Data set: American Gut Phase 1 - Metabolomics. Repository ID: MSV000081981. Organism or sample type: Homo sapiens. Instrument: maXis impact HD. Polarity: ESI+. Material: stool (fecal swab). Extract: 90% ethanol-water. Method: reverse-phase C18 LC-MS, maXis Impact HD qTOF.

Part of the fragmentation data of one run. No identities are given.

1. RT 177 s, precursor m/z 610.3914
610.3909: 69
608.3855: 999
593.3658: 30
592.3622: 113
591.3587: 452
221.1384: 28
177.1117: 116
134.0886: 23
133.0857: 323
89.0596: 304
87.0441: 31

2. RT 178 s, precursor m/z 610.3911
610.3910: 57
608.3849: 999
593.3657: 25
592.3621: 125
591.3594: 469
265.1640: 20
221.1387: 34
177.1120: 117
134.0889: 21
133.0857: 283
131.0700: 22
89.0596: 296
87.0443: 34

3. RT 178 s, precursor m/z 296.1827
261.1413: 23
259.2036: 23
252.1122: 24
251.0968: 27
221.1380: 121
189.0997: 23
183.1170: 26
179.1155: 24
178.1185: 35
177.1121: 328
164.1095: 60
155.0977: 87
152.1021: 30
133.0846: 623
131.0680: 37
124.0801: 171
111.0709: 23
107.0698: 32
102.0672: 381
89.0593: 999
87.0422: 63
80.0549: 173

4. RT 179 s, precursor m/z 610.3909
610.3908: 60
608.3856: 999
593.3635: 33
592.3624: 128
591.3589: 462
221.1371: 28
177.1124: 112
133.0857: 328
89.0598: 327
87.0440: 31

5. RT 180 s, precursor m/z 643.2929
643.2986: 136
641.2994: 999
584.2978: 55
583.2944: 206
525.2863: 64

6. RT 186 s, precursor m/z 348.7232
347.1723: 140
340.2097: 135
265.1671: 43
243.1514: 62
221.1397: 188
199.1246: 97
188.1031: 89
177.1121: 444
175.0954: 40
166.0933: 64
155.0984: 160
147.0465: 46
146.0944: 42
144.0780: 88
134.0882: 49
133.0858: 759
124.0803: 146
111.0744: 42
102.0680: 111
89.0594: 999
87.0420: 62
80.0547: 113

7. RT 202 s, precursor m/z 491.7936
490.2363: 125
483.7794: 224
483.2803: 414
483.2165: 73
480.8010: 91
472.7932: 99
472.2856: 106
254.1445: 105
243.1441: 76
232.1318: 265
221.1389: 205
210.1181: 260
199.1254: 81
188.1037: 279
177.1106: 486
166.0926: 230
144.0771: 285
134.0840: 102
133.0850: 881
107.0714: 107
102.0687: 80
89.0596: 999

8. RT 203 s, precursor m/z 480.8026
480.8009: 78
479.2477: 479
472.2876: 81
265.1623: 87
243.1523: 173
232.1329: 102
221.1406: 321
210.1165: 99
208.1403: 55
199.1268: 122
188.1026: 202
177.1120: 664
166.0893: 188
155.0996: 158
144.0778: 106
134.0880: 67
133.0856: 999
124.0806: 65
102.0671: 86
89.0591: 968
87.0452: 87
80.0545: 80

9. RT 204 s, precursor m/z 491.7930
484.2890: 75
483.7851: 286
483.2793: 656
481.3067: 103
480.8013: 238
472.7942: 101
472.2881: 108
298.1732: 94
276.1557: 144
254.1429: 97
243.1530: 84
232.1301: 142
221.1379: 315
210.1163: 197
199.1268: 144
188.1037: 250
177.1122: 547
166.0901: 241
155.0988: 73
144.0780: 205
133.0856: 999
89.0593: 935

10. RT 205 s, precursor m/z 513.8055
513.8057: 465
506.2948: 110
505.7923: 426
505.2938: 720
503.3177: 214
502.8126: 196
494.8059: 145
494.3008: 174
276.1512: 182
254.1432: 235
243.1564: 154
232.1289: 266
221.1381: 249
210.1157: 459
188.1050: 153
177.1122: 678
166.0896: 102
155.0996: 97
144.0770: 165
133.0858: 999
89.0599: 899
80.0549: 86

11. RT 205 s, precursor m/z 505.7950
505.7917: 91
503.3143: 58
276.1577: 62
265.1624: 80
254.1420: 115
243.1557: 84
232.1308: 114
221.1403: 276
210.1161: 126
199.1241: 130
188.1033: 198
177.1122: 438
166.0898: 187
155.1012: 146
146.0932: 94
144.0775: 172
134.0908: 57
133.0856: 999
131.0694: 104
124.0822: 135
89.0594: 919
87.0428: 101

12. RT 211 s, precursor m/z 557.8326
557.8289: 481
555.8619: 165
555.3571: 172
550.3226: 139
549.8253: 491
549.3201: 489
547.3442: 197
546.8517: 140
298.1700: 132
276.1591: 178
265.1607: 88
254.1417: 197
232.1269: 161
221.1412: 246
210.1159: 160
188.1038: 140
177.1116: 516
166.0912: 126
144.0773: 254
133.0855: 996
117.0904: 135
89.0595: 999

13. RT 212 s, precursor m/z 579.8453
579.8457: 790
577.8692: 186
577.3705: 164
572.3403: 123
571.8375: 357
571.3294: 494
569.8627: 123
569.3592: 342
568.8585: 264
560.8453: 92
298.1717: 92
276.1552: 147
265.1655: 121
254.1387: 148
232.1282: 176
221.1372: 119
210.1180: 171
177.1108: 373
166.0914: 177
144.0770: 138
133.0854: 999
89.0596: 730

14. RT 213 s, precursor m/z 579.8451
579.8447: 999
577.8680: 326
577.3714: 324
572.3345: 121
571.8348: 538
571.3323: 918
569.3584: 289
568.8528: 195
298.1690: 222
276.1597: 154
254.1458: 202
243.1550: 113
232.1287: 211
221.1369: 213
210.1173: 256
188.1040: 135
177.1131: 515
166.0887: 162
144.0781: 205
133.0855: 787
102.0697: 112
89.0597: 751

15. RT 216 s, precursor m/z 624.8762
624.8771: 24
623.0322: 184
622.0288: 999
621.8917: 26
615.8606: 28
615.3589: 39
613.3840: 22
558.0146: 31
540.0052: 83
477.9884: 33
475.9923: 29
455.9872: 20
393.9700: 28
267.9401: 22
247.9337: 30
245.9388: 34
177.1121: 24
133.0863: 51
89.0594: 44

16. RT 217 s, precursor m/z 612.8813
612.8825: 111
611.3439: 999
594.3364: 270
593.3319: 617
469.2548: 276
468.2490: 895
345.1750: 103
344.1728: 333
343.1639: 219
301.1565: 126
285.1595: 95
271.1432: 55
243.1508: 65
221.1393: 119
211.1224: 53
210.1179: 45
199.1253: 48
180.1025: 49
177.1119: 144
166.0897: 48
133.0853: 312
89.0599: 358

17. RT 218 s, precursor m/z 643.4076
643.4108: 692
641.3500: 79
637.8718: 108
637.3730: 498
635.8971: 138
635.4023: 274
634.8997: 401
626.8773: 84
309.1844: 113
298.1699: 152
254.1407: 140
251.0795: 81
221.1359: 146
188.1018: 153
177.1136: 348
175.0968: 83
166.0857: 99
146.0947: 97
144.0766: 194
133.0853: 999
89.0602: 639
87.0426: 111

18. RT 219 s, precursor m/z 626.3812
624.3418: 54
624.0382: 96
623.8773: 41
623.3394: 80
623.0325: 356
622.0275: 36
608.3472: 90
342.1765: 78
341.1727: 291
325.1674: 68
324.1644: 221
323.1616: 999
265.1693: 50
243.1539: 41
221.1387: 62
199.1287: 51
177.1118: 192
155.0985: 32
133.0855: 277
124.0804: 62
89.0600: 236
80.0552: 36

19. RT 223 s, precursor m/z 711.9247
711.9287: 999
709.9544: 334
709.4445: 474
703.4163: 167
701.9381: 135
701.4344: 77
700.9370: 265
441.2698: 67
389.1884: 66
254.1443: 73
232.1288: 67
221.1393: 123
210.1176: 77
199.1233: 77
177.1118: 98
155.0985: 79
144.0777: 117
133.0848: 680
131.0715: 107
124.0835: 68
117.0912: 74
89.0611: 409

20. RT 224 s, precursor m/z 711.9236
711.9250: 999
710.4056: 111
709.9461: 423
709.4492: 634
703.8945: 115
703.4000: 164
701.9237: 109
700.9454: 135
546.2820: 90
453.1396: 148
409.9820: 96
283.1837: 125
265.1603: 107
221.1374: 275
207.0019: 90
199.1198: 205
177.1110: 269
168.1068: 144
133.0848: 574
124.0819: 164
117.0890: 107
89.0596: 884

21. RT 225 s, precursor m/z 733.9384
733.9432: 999
731.9677: 686
731.4548: 402
726.9306: 91
725.4139: 193
723.4591: 129
722.9527: 155
482.7232: 85
320.1835: 140
297.1028: 104
222.1375: 123
221.1383: 102
188.1000: 197
177.1096: 180
159.0774: 127
155.0973: 148
144.0744: 131
133.0857: 593
102.0674: 222
90.0636: 89
89.0578: 245
87.0448: 148

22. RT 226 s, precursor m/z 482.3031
480.2710: 107
479.2524: 97
463.2580: 96
285.1811: 85
265.1648: 150
255.1361: 82
221.1344: 191
215.1243: 136
188.1072: 137
184.0813: 80
177.1136: 526
168.1162: 97
166.0906: 150
146.0940: 130
144.0747: 260
133.0856: 999
124.0812: 150
107.0662: 96
103.0736: 91
102.0688: 156
89.0604: 360
80.0543: 119

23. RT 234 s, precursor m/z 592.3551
470.2612: 215
466.2276: 89
353.2184: 110
345.1773: 119
309.1797: 85
295.6955: 86
254.1428: 146
243.1517: 152
221.1355: 300
210.1143: 158
199.1252: 170
188.1041: 157
177.1118: 734
168.1065: 180
166.0892: 107
146.0949: 160
133.0867: 841
124.0816: 149
117.0906: 98
102.0665: 101
89.0599: 999
80.0528: 154

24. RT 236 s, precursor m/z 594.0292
592.3644: 142
592.2951: 97
591.3082: 329
470.2700: 167
466.2351: 202
345.1792: 192
300.1819: 138
300.1414: 99
299.1725: 140
265.1663: 173
243.1483: 120
221.1394: 317
199.1283: 280
177.1119: 657
175.0990: 99
166.0871: 134
155.0984: 148
144.0751: 117
133.0868: 999
124.0806: 177
89.0589: 614
80.0533: 196

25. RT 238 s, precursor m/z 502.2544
502.2573: 154
500.2382: 77
364.1526: 33
363.1538: 207
347.1539: 49
346.1481: 210
345.1443: 999
331.1298: 38
317.1445: 36
254.1438: 39
232.1323: 38
218.0971: 34
210.1169: 47
188.1072: 63
182.0781: 39
177.1100: 105
155.0951: 42
138.0898: 29
133.0839: 73
102.0693: 41
89.0594: 97
80.0535: 28

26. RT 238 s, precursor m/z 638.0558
636.3317: 218
635.3450: 156
593.3301: 252
353.2169: 137
265.1580: 146
243.1530: 209
221.1419: 495
212.1355: 162
210.1188: 156
199.1255: 209
188.1043: 165
177.1124: 924
161.1147: 187
155.0983: 314
146.0984: 146
134.0883: 193
133.0849: 899
126.0926: 156
124.0806: 380
102.0670: 205
89.0585: 999
87.0435: 292

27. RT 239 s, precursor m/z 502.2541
502.2528: 129
499.2764: 33
364.1737: 31
363.1568: 161
346.1467: 142
345.1459: 999
327.1376: 33
317.1487: 44
232.1244: 29
221.1361: 28
177.1154: 88
166.0877: 25
166.0493: 25
164.1060: 33
162.1126: 44
155.0976: 64
138.0546: 39
133.0845: 132
126.0906: 42
102.0660: 51
89.0600: 127
80.0551: 48

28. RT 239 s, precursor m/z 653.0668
651.2101: 140
649.3465: 122
536.2549: 119
486.1310: 137
323.8434: 134
289.1562: 137
276.1584: 232
254.1465: 199
243.1645: 178
221.1413: 336
210.1154: 217
188.1009: 125
182.0532: 122
177.1154: 226
168.1015: 149
166.0869: 161
162.1241: 137
155.0970: 184
146.0938: 339
133.0856: 999
102.0686: 208
89.0583: 654

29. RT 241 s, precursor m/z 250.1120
250.1119: 999
237.1210: 103
226.9489: 31
225.2541: 46
201.0564: 23
194.0480: 31
192.9378: 34
185.0897: 34
183.0523: 102
182.0501: 940
181.9978: 40
155.1045: 26
152.0568: 26
146.0406: 60
145.1184: 24
140.0332: 31
135.0470: 26
134.0462: 57
133.9937: 24
107.0845: 32
97.9910: 35
80.0250: 32

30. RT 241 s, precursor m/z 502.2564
502.2543: 192
500.3102: 35
470.2220: 49
468.2112: 38
363.1617: 58
347.1475: 40
346.1472: 239
345.1439: 999
285.1291: 41
213.1016: 84
199.1257: 50
191.1241: 30
190.1256: 38
177.1099: 85
163.1139: 35
161.1346: 32
146.0921: 40
138.0598: 34
133.0839: 118
102.0673: 66
89.0595: 48
87.0438: 30

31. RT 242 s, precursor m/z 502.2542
502.2509: 260
415.2667: 29
363.1571: 46
346.1477: 288
345.1442: 999
345.0985: 32
327.1333: 41
317.1963: 35
285.1266: 27
227.1166: 32
225.1035: 31
223.1771: 34
199.1237: 27
180.1010: 64
177.1111: 59
168.1076: 55
155.1029: 32
138.0566: 29
133.0864: 81
106.0660: 29
102.0668: 108
80.0564: 47

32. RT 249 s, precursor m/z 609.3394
607.3144: 51
606.3423: 54
606.3124: 43
590.2987: 120
589.2950: 114
465.2244: 92
464.2159: 62
339.1956: 54
323.1373: 44
305.1811: 50
301.1537: 90
289.1542: 46
276.1532: 70
254.1392: 172
253.1392: 999
253.1058: 46
180.1006: 233
177.1137: 53
133.0852: 138
115.0751: 45
102.0691: 46
89.0592: 130

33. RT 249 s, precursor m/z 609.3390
607.3328: 148
606.3265: 107
590.3066: 191
589.3024: 407
465.2210: 145
464.2193: 130
421.2423: 84
393.1940: 88
378.6962: 75
346.1947: 144
301.1530: 153
299.1390: 202
289.1562: 92
269.1307: 76
254.1408: 87
253.1397: 999
253.0903: 70
245.1286: 71
180.1016: 197
168.1072: 88
133.0839: 78
117.0907: 87

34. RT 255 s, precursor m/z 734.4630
433.1936: 37
399.2193: 30
382.2058: 34
381.2030: 468
377.2549: 31
376.2458: 34
361.2260: 33
360.2269: 249
359.2218: 999
342.2162: 47
341.2111: 233
314.2185: 119
313.2151: 279
296.2061: 20
295.2067: 101
271.2007: 35
171.1151: 23

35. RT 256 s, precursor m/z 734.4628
717.4284: 26
433.1929: 52
382.2049: 22
381.2029: 559
379.1892: 30
377.2369: 29
376.2434: 22
361.2281: 61
360.2257: 218
359.2209: 999
342.2076: 46
341.2114: 236
314.2205: 95
313.2162: 264
296.2044: 24
295.2042: 104
267.1755: 64
187.1481: 22
133.0853: 40
89.0604: 46

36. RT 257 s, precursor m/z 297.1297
297.1339: 999
295.2072: 88
295.1504: 106
267.1824: 54
250.0848: 70
236.1338: 48
229.0941: 60
223.1696: 52
216.2277: 46
216.1998: 70
215.1257: 58
214.1833: 64
203.1467: 88
176.1125: 62
172.1227: 76
161.0592: 68
156.0893: 56
155.1060: 60
149.1294: 66
121.1041: 110
113.0956: 116
95.0861: 138

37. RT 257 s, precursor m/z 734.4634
433.1918: 48
381.2055: 379
376.2499: 30
375.1854: 25
361.2298: 65
360.2259: 207
359.2224: 999
342.2127: 61
341.2085: 226
325.1538: 26
314.2339: 49
313.2178: 223
295.2065: 54
293.1850: 22
270.0735: 22
249.1543: 28
199.1502: 27
195.1169: 23
193.1259: 23
177.1120: 28
173.1335: 31
171.1128: 34

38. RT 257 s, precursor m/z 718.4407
361.2307: 77
360.2253: 168
359.2221: 999
357.2088: 20
342.2131: 23
341.2101: 132
314.2203: 59
313.2163: 226
295.2047: 97
267.1745: 38

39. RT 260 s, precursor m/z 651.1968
649.3592: 132
649.2966: 267
573.3459: 123
550.3439: 109
507.2342: 129
387.2253: 123
377.7268: 98
243.1354: 129
241.1420: 163
221.1418: 289
209.1156: 107
190.1219: 244
177.1137: 320
175.0978: 121
166.0938: 112
164.1043: 174
146.0951: 160
137.0611: 109
133.0842: 999
117.0894: 174
102.0675: 275
89.0609: 393

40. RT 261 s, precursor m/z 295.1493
295.1509: 999
293.2057: 63
293.1321: 194
281.0934: 65
251.1223: 45
245.1169: 32
241.1632: 63
236.1363: 51
235.1307: 36
211.9971: 36
193.0268: 53
190.1107: 61
179.1411: 40
175.1200: 47
175.0974: 36
169.0574: 38
153.1250: 49
147.0739: 32
130.0642: 32
122.0717: 44
114.1051: 113
107.0836: 71

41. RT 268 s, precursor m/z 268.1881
246.1068: 828
245.9674: 609
242.1283: 999
241.1484: 536
231.1744: 536
225.0974: 512
222.1230: 804
221.1492: 780
217.0945: 828
193.0408: 682
187.0702: 658
160.0768: 731
149.1288: 633
137.0614: 512
135.0797: 999
97.0594: 585

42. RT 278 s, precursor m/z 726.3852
726.3891: 999
724.6703: 124
723.4389: 157
709.3115: 171
708.3864: 207
669.3135: 98
602.3096: 98
601.3036: 239
600.3091: 130
584.2762: 145
498.2383: 130
476.2222: 180
468.2409: 98
419.0957: 100
416.1873: 257
393.2003: 115
388.2032: 109
378.2466: 106
355.2739: 106
344.1711: 115
243.1540: 133
160.1227: 95

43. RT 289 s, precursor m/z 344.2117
344.2125: 999
285.1940: 134
284.1976: 47
233.9004: 24
220.0735: 29
219.0743: 45
216.0636: 42
207.0731: 25
206.0683: 66
201.0644: 44
199.0884: 30
185.0704: 67
184.0768: 49
172.0406: 22
161.0697: 32
147.0571: 42
146.0583: 48

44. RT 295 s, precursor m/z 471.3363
471.3393: 49
469.2039: 32
454.3085: 35
453.3069: 148
177.1120: 23
172.1409: 109
171.1378: 999
133.0861: 23
89.0592: 32

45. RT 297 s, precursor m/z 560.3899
560.3893: 25
558.3853: 407
542.3601: 47
541.3574: 191
177.1113: 32
172.1409: 105
171.1378: 999
133.0853: 55
89.0598: 44

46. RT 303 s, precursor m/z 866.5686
866.5734: 672
863.5192: 56
863.3305: 56
863.2546: 54
607.7492: 69
579.0991: 66
515.7730: 59
512.2490: 58
483.2373: 59
384.1719: 51
337.7216: 88
287.1981: 68
215.1640: 80
199.1836: 51
192.9985: 61
185.1227: 51
172.1320: 56
171.1355: 999
133.0868: 139
97.1029: 54
89.0596: 139
81.0345: 51

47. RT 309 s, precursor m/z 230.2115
230.2132: 999
227.2024: 16
212.2030: 215
211.1294: 14
203.2202: 28
202.2155: 254
202.1785: 12
187.8808: 17
185.2004: 21
184.2073: 32
168.9362: 22
167.0687: 16
160.9542: 14
128.0616: 12
90.0521: 24

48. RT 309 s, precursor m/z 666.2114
666.2136: 999
663.3769: 72
653.2195: 78
651.1992: 175
650.1977: 500
649.2167: 261
648.1968: 638
633.1962: 80
590.8459: 77
589.1776: 100
575.1786: 78
560.1441: 77
504.1398: 71
492.1171: 88
455.1101: 90
452.1025: 84
438.1919: 74
357.1381: 165
340.2961: 100
339.2884: 200
335.1649: 68
177.0138: 72

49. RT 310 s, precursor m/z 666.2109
666.2077: 999
663.4101: 77
652.2226: 123
651.1890: 66
650.2025: 266
650.1585: 99
649.2026: 248
648.2048: 490
622.2064: 70
620.2031: 89
619.1624: 96
589.1785: 89
576.1827: 131
545.1977: 73
526.1271: 88
525.1293: 99
513.1493: 69
454.1104: 88
437.1877: 90
357.1340: 105
339.2972: 130
335.1671: 120

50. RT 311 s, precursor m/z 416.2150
416.2126: 25
401.2113: 23
379.2953: 24
281.1378: 45
277.0051: 23
221.1543: 24
173.1309: 26
148.0710: 35
135.0782: 111
133.0622: 23
120.0886: 128
119.0854: 999
107.0840: 21
91.0539: 25
85.0309: 42

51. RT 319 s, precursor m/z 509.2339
509.2394: 999
507.3477: 153
507.2970: 111
507.2316: 102
493.3314: 139
489.3470: 100
458.3509: 86
449.2138: 234
443.0683: 81
427.3312: 83
397.1408: 125
390.1907: 141
325.2800: 83
323.2646: 137
250.1611: 79
249.1932: 81
231.1381: 100
216.8019: 79
165.0752: 79
159.1187: 111
109.0301: 81
89.0519: 79

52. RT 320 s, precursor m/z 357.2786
357.2739: 999
339.2635: 182
333.1906: 131
332.1997: 178
289.2230: 138
221.1520: 111
209.1415: 138
193.2027: 124
189.1631: 158
182.1557: 145
171.0991: 118
161.1305: 175
145.0987: 108
137.0899: 111
135.1174: 198
133.0983: 131
131.0898: 135
123.1193: 121
121.0982: 246
115.0544: 108
103.0771: 118
81.0677: 141

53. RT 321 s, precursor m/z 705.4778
703.3887: 75
702.3914: 69
694.9798: 80
583.3051: 65
493.1877: 62
405.1700: 75
375.2930: 139
358.2823: 169
357.2798: 999
357.2412: 137
357.1451: 79
343.0687: 65
335.1362: 84
285.1889: 65
229.1968: 70
221.1539: 65
171.1181: 90
161.1302: 87
145.0618: 60
135.1149: 90
131.0867: 62
107.0796: 60

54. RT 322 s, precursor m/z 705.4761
643.3417: 64
441.2243: 52
387.1532: 88
376.2937: 61
375.2787: 82
374.2789: 67
358.2782: 164
357.2801: 999
355.2550: 128
339.2693: 65
302.0735: 51
282.1929: 51
247.1650: 65
200.8036: 64
195.1351: 56
181.1227: 77
175.1490: 125
175.0935: 54
156.0991: 50
135.1183: 63
133.0888: 95
118.0872: 70

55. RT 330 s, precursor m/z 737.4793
370.2452: 196
369.2430: 999
369.1978: 27
352.2328: 38
351.2339: 118
333.2149: 29
324.2407: 30
323.2364: 90
297.1788: 30
270.1932: 45
269.1894: 132
261.1844: 37
243.1734: 38
235.1700: 42
189.1609: 38
173.0976: 37
161.0972: 45
147.0806: 32
135.1154: 35
135.0830: 29
122.0673: 35
121.0651: 282

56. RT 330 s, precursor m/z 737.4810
408.1983: 39
370.2459: 282
369.2425: 999
351.2314: 59
333.2209: 45
324.2408: 37
297.1885: 40
269.1918: 221
261.1848: 47
235.1725: 83
217.1601: 58
201.1299: 64
189.1659: 51
175.1159: 38
173.1338: 35
161.0983: 36
147.1165: 57
147.0781: 64
145.0999: 35
135.1184: 132
133.0994: 36
121.0641: 413

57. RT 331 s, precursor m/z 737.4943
737.5013: 999
735.4919: 48
735.3371: 44
679.3005: 40
371.2474: 75
371.1686: 47
370.2440: 236
369.2425: 961
351.2252: 85
333.2259: 47
270.1898: 62
269.1878: 173
217.1574: 37
201.1641: 52
173.0958: 40
147.0807: 52
135.1170: 88
135.0800: 37
133.1031: 39
131.0849: 42
121.0632: 148
117.0901: 39

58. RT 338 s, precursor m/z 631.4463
631.4453: 129
614.4218: 39
613.4172: 99
200.1736: 124
199.1693: 999
177.1126: 21
133.0862: 61
89.0598: 41

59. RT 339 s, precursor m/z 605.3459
605.3489: 999
602.4094: 54
602.3312: 33
547.3444: 94
428.2447: 51
407.1901: 42
375.1888: 49
357.1352: 38
276.1616: 43
256.2656: 48
247.2056: 38
243.1565: 46
228.2016: 83
227.2018: 66
213.0463: 51
200.1807: 53
199.1689: 42
151.0829: 34
137.0433: 35
126.0963: 32
103.0379: 48
96.0894: 46

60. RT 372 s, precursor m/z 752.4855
752.4860: 999
750.9592: 21
750.4540: 71
749.9528: 129
749.4511: 156
551.3025: 34
291.2324: 17
247.2056: 14
243.1525: 14
228.2029: 20
227.1990: 22
221.1373: 14
177.1122: 33
133.0853: 56
89.0594: 43

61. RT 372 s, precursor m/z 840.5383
840.5388: 999
838.5085: 48
838.0022: 83
837.5026: 79
836.5873: 26
639.3568: 22
228.2036: 30
227.2007: 60
133.0856: 27
89.0588: 16

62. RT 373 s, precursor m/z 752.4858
752.4854: 999
750.4530: 24
749.9510: 52
749.4501: 60
551.3060: 31
227.2011: 24
177.1135: 19
133.0866: 23
89.0597: 18

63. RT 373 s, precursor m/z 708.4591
708.4598: 999
706.4324: 27
705.9257: 58
705.4235: 62
507.2774: 32
228.2054: 18
227.2015: 18
177.1126: 23
133.0854: 38
89.0602: 29
